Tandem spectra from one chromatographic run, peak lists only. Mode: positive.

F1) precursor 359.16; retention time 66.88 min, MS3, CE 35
121.10 (4), 137.13 (3), 147.25 (2), 149.08 (10), 151.22 (3), 153.04 (2), 159.07 (2), 163.08 (5), 170.84 (2), 195.09 (7), 231.21 (5), 241.03 (4), 259.26 (6), 277.15 (100), 295.29 (9), 341.06 (5), 350.50 (2)

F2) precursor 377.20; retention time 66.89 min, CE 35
359.15 (100)

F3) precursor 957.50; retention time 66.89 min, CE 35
393.41 (19), 431.38 (5), 440.48 (30), 451.13 (30), 500.55 (3), 597.28 (81), 598.17 (100), 615.26 (8), 633.03 (25), 778.52 (5), 796.24 (15), 864.83 (7)

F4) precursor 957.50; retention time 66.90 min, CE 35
423.23 (52), 440.56 (48), 597.08 (62), 599.45 (61), 615.20 (100), 617.30 (24), 797.18 (70), 869.38 (55), 933.46 (15), 938.98 (38), 941.12 (71), 949.02 (23)

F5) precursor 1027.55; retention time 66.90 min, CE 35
510.38 (100), 961.34 (68)

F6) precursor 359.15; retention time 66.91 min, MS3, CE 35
118.79 (3), 121.14 (5), 133.04 (3), 135.11 (4), 136.82 (3), 149.27 (5), 174.90 (3), 179.11 (3), 195.17 (3), 205.16 (3), 231.24 (4), 241.29 (10), 259.26 (7), 277.27 (100), 295.33 (11), 341.28 (15)

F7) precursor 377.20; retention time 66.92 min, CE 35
359.19 (100)

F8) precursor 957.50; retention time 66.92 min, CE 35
320.44 (28), 421.89 (44), 439.41 (24), 441.56 (22), 457.95 (6), 461.66 (10), 489.00 (26), 501.30 (28), 561.46 (7), 581.66 (59), 583.53 (23), 598.09 (86), 599.33 (55), 616.05 (12), 617.09 (62), 796.20 (24), 798.68 (11), 875.34 (10), 936.82 (100), 941.50 (21)

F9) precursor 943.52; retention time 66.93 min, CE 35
442.23 (16), 502.83 (100), 582.70 (16), 644.23 (50), 798.74 (26), 828.58 (81), 836.19 (40)

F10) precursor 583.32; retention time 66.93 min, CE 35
260.43 (3), 297.22 (2), 341.44 (49), 393.21 (2), 403.10 (3), 501.49 (3), 523.33 (2), 565.33 (100)

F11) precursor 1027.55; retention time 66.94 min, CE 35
342.92 (15), 875.08 (22), 937.64 (52), 985.65 (100)

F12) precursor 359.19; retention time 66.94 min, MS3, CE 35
104.94 (4), 135.08 (4), 136.93 (6), 149.23 (3), 161.11 (3), 163.12 (3), 171.10 (3), 193.17 (3), 217.16 (2), 220.83 (2), 241.27 (5), 259.23 (11), 277.31 (100), 295.19 (13), 340.81 (4)

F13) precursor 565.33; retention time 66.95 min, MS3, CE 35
341.30 (100), 421.20 (4), 547.54 (2)

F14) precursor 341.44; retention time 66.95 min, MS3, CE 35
120.91 (20), 123.12 (56), 124.65 (36), 152.84 (24), 158.72 (28), 237.33 (100), 247.35 (56), 265.38 (21), 285.53 (43), 322.81 (62), 323.43 (31), 330.54 (39)

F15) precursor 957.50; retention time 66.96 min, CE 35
403.47 (6), 421.21 (48), 440.41 (26), 441.27 (23), 597.30 (57), 598.36 (43), 599.39 (100), 616.05 (35), 776.04 (7), 797.18 (68)

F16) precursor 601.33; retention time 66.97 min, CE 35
156.21 (6), 157.12 (10), 271.17 (22), 286.49 (19), 295.48 (14), 325.35 (7), 352.10 (13), 366.11 (7), 423.04 (22), 446.69 (18), 468.26 (7), 501.31 (25), 513.73 (5), 519.20 (30), 522.66 (5), 557.20 (10), 565.73 (56), 573.43 (5), 580.87 (100), 582.94 (72), 583.67 (4), 587.55 (39)

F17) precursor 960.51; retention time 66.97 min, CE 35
340.14 (15), 422.46 (17), 456.97 (65), 502.64 (17), 581.70 (21), 599.89 (44), 610.10 (34), 616.03 (9), 617.22 (100), 618.18 (43), 845.32 (35), 924.40 (39)

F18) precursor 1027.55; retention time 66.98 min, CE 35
615.22 (68), 639.80 (64), 779.25 (100)

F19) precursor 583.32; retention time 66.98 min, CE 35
283.43 (3), 341.38 (37), 386.44 (4), 537.30 (5), 547.48 (3), 562.62 (7), 565.23 (100)

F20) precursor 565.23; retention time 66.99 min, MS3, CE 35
341.43 (100), 473.29 (2), 511.00 (3), 547.60 (3)

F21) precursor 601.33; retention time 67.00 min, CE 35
248.03 (17), 277.34 (20), 325.32 (40), 374.45 (8), 476.11 (17), 518.89 (34), 526.21 (100), 557.53 (51), 583.18 (54)

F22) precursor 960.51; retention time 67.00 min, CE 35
368.43 (30), 416.73 (11), 419.43 (10), 421.80 (16), 441.42 (5), 442.16 (28), 564.41 (24), 598.20 (100), 599.63 (15), 615.88 (16), 620.79 (23), 634.32 (14), 644.50 (4), 732.10 (19), 798.26 (27), 831.40 (29), 860.43 (41), 878.58 (25), 887.22 (4), 896.40 (31), 944.02 (19)

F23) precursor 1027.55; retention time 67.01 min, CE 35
334.96 (74), 576.24 (79), 873.43 (100)

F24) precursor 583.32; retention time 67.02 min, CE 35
341.37 (43), 343.18 (3), 433.45 (2), 490.04 (3), 565.30 (100), 566.30 (3)

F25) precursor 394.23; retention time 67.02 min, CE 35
279.00 (2), 295.18 (3), 359.23 (44), 376.95 (100), 377.64 (2)

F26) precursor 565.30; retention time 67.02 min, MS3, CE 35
341.40 (100)

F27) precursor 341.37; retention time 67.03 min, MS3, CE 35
100.43 (25), 123.17 (80), 293.77 (100), 323.60 (85)

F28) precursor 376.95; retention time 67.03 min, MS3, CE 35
147.28 (22), 295.40 (6), 299.36 (38), 302.55 (20), 316.43 (33), 359.33 (100), 375.31 (12)

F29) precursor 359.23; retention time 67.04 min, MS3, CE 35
149.06 (3), 163.42 (16), 164.98 (6), 176.97 (8), 181.21 (24), 195.25 (25), 203.47 (10), 213.23 (17), 241.20 (29), 261.23 (15), 277.38 (100), 341.02 (4), 353.87 (12)

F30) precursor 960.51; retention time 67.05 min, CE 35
325.19 (20), 381.41 (13), 422.26 (33), 441.72 (69), 442.47 (11), 459.22 (34), 597.40 (49), 598.98 (100), 600.29 (67), 633.44 (52), 718.65 (50), 758.73 (34), 794.97 (62)

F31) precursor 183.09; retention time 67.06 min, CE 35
128.98 (11), 146.90 (54), 164.99 (100)

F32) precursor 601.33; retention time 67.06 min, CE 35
157.86 (25), 185.97 (21), 211.22 (11), 232.96 (14), 250.85 (10), 367.78 (21), 400.48 (9), 406.66 (19), 407.61 (13), 422.16 (17), 437.67 (12), 451.48 (16), 454.39 (11), 459.33 (18), 501.10 (12), 516.51 (15), 518.55 (13), 528.17 (37), 529.35 (10), 539.12 (17), 582.18 (31), 583.37 (100)

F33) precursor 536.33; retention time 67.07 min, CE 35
421.47 (6), 458.45 (5), 490.05 (3), 500.44 (7), 508.58 (3), 518.35 (100)

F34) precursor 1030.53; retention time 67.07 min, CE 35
439.89 (53), 640.48 (54), 820.23 (46), 850.66 (25), 920.67 (10), 991.69 (100)

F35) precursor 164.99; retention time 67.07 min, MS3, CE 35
68.84 (2), 128.93 (26), 146.86 (100)

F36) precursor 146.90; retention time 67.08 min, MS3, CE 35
68.93 (100), 83.07 (11), 99.20 (7), 102.91 (6), 110.80 (7), 128.91 (36)

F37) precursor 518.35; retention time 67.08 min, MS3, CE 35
184.11 (22), 258.25 (3), 314.52 (5), 316.50 (4), 358.49 (8), 431.38 (3), 440.45 (4), 458.58 (31), 500.44 (100)

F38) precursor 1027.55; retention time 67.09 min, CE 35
336.12 (100), 361.96 (8), 389.20 (17), 799.69 (16), 838.18 (26), 970.38 (83), 1025.22 (8)

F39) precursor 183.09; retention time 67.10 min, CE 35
128.96 (10), 146.88 (50), 164.93 (100)

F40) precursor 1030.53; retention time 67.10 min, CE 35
555.32 (24), 989.84 (100), 1012.99 (45)

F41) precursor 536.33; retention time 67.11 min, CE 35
458.42 (2), 517.35 (2), 518.39 (100)

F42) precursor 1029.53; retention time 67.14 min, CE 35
779.79 (92), 903.50 (65), 906.65 (100), 1000.89 (21)

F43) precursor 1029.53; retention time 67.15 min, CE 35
384.66 (40), 966.03 (100)

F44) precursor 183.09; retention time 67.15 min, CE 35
128.96 (11), 146.93 (51), 164.92 (100)

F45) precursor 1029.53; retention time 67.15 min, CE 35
735.02 (64), 753.22 (30), 788.79 (5), 851.14 (12), 915.36 (82), 995.19 (13), 1013.66 (65), 1015.32 (100), 1019.44 (22)

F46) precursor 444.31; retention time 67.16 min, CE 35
189.14 (19), 238.91 (52), 275.05 (38), 291.46 (9), 292.22 (5), 299.31 (9), 326.19 (15), 346.52 (24), 362.18 (78), 362.94 (35), 367.32 (39), 371.35 (8), 395.39 (8), 398.20 (28), 399.16 (38), 403.42 (74), 408.14 (28), 425.20 (14), 426.29 (89), 427.68 (11), 435.03 (100)

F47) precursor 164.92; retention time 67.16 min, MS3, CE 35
128.96 (23), 146.87 (100)

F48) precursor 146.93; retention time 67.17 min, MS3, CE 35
68.89 (100), 82.90 (7), 111.01 (20), 128.58 (31), 129.19 (47)

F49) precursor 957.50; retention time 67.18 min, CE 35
313.48 (4), 381.42 (2), 403.46 (4), 421.37 (28), 439.23 (60), 456.52 (4), 457.41 (5), 482.69 (5), 500.75 (5), 579.53 (13), 596.66 (5), 597.27 (100), 598.01 (6), 614.84 (19), 615.44 (16), 618.97 (6), 633.22 (6), 795.19 (43), 898.99 (3), 900.26 (4), 902.79 (9), 920.05 (3)

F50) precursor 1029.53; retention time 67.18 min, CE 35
363.55 (78), 421.49 (42), 889.70 (100), 924.62 (89)

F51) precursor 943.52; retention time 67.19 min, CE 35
405.06 (20), 423.46 (100), 468.31 (21), 488.21 (29), 523.26 (23), 535.40 (14), 581.05 (42), 586.37 (38), 599.20 (46), 630.39 (27), 680.94 (23), 733.36 (28), 734.41 (88), 767.04 (9), 769.30 (16), 797.27 (85), 813.39 (35), 828.67 (23), 872.57 (41), 903.90 (64), 904.67 (18), 907.22 (53)

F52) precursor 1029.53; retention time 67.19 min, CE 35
573.92 (36), 599.62 (28), 613.01 (44), 667.07 (44), 707.26 (100), 787.34 (49), 834.04 (18)

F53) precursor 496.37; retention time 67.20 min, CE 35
184.02 (39), 213.10 (5), 234.88 (5), 280.05 (8), 309.20 (8), 326.30 (12), 342.21 (18), 357.65 (6), 361.14 (14), 370.32 (4), 383.37 (21), 387.44 (20), 416.83 (4), 417.91 (14), 437.24 (7), 450.52 (28), 455.12 (42), 460.57 (7), 468.64 (11), 476.45 (10), 478.27 (100), 479.16 (7)

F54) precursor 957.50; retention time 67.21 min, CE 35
285.06 (3), 313.31 (3), 320.79 (2), 339.08 (5), 377.32 (8), 403.48 (4), 421.37 (22), 439.35 (30), 456.61 (15), 457.41 (3), 483.13 (4), 579.29 (20), 597.38 (100), 614.77 (40), 615.44 (23), 618.91 (3), 632.47 (6), 633.29 (6), 795.36 (17), 919.45 (3), 938.86 (3)

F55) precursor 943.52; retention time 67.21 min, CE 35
320.38 (18), 599.59 (44), 634.24 (100), 719.57 (30), 867.55 (23)

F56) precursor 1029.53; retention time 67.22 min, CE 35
615.64 (91), 952.57 (65), 1013.68 (100)

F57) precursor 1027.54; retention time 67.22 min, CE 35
919.93 (100)

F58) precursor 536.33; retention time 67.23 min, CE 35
347.23 (2), 458.47 (5), 474.51 (2), 477.69 (2), 499.67 (2), 501.31 (15), 518.72 (38), 519.54 (100)

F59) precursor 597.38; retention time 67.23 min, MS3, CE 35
231.12 (36), 313.15 (40), 325.22 (25), 421.26 (54), 439.51 (100), 561.24 (39), 579.52 (22)

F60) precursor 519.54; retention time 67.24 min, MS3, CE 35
184.10 (22), 333.76 (3), 458.35 (10), 501.54 (100)

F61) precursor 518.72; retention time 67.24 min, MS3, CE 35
161.02 (5), 184.05 (8), 255.60 (3), 256.24 (5), 258.07 (11), 272.40 (3), 297.51 (8), 314.30 (8), 316.60 (7), 358.45 (3), 379.31 (10), 440.44 (28), 458.53 (45), 459.97 (18), 473.58 (2), 500.23 (6), 501.41 (100)

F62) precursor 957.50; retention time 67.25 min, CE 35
303.24 (5), 321.06 (18), 419.15 (8), 421.34 (16), 439.30 (23), 456.47 (11), 597.39 (100), 598.03 (2), 614.94 (31), 631.81 (4), 632.91 (7), 681.79 (4), 795.14 (16)

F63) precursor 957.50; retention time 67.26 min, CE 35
258.74 (5), 338.52 (7), 339.30 (3), 381.43 (4), 390.42 (8), 409.38 (3), 423.07 (9), 439.33 (21), 440.49 (21), 500.96 (8), 579.02 (9), 580.54 (7), 597.33 (100), 598.39 (31), 614.99 (27), 633.07 (12), 772.32 (4), 796.15 (30), 797.67 (7), 826.65 (12), 836.59 (14), 867.85 (5)

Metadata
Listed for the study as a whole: food metagenome, blank sample
Acquired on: LTQ-FT (Thermo Fisher Scientific)
This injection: food: Pork hum; organism: food metagenome
Project: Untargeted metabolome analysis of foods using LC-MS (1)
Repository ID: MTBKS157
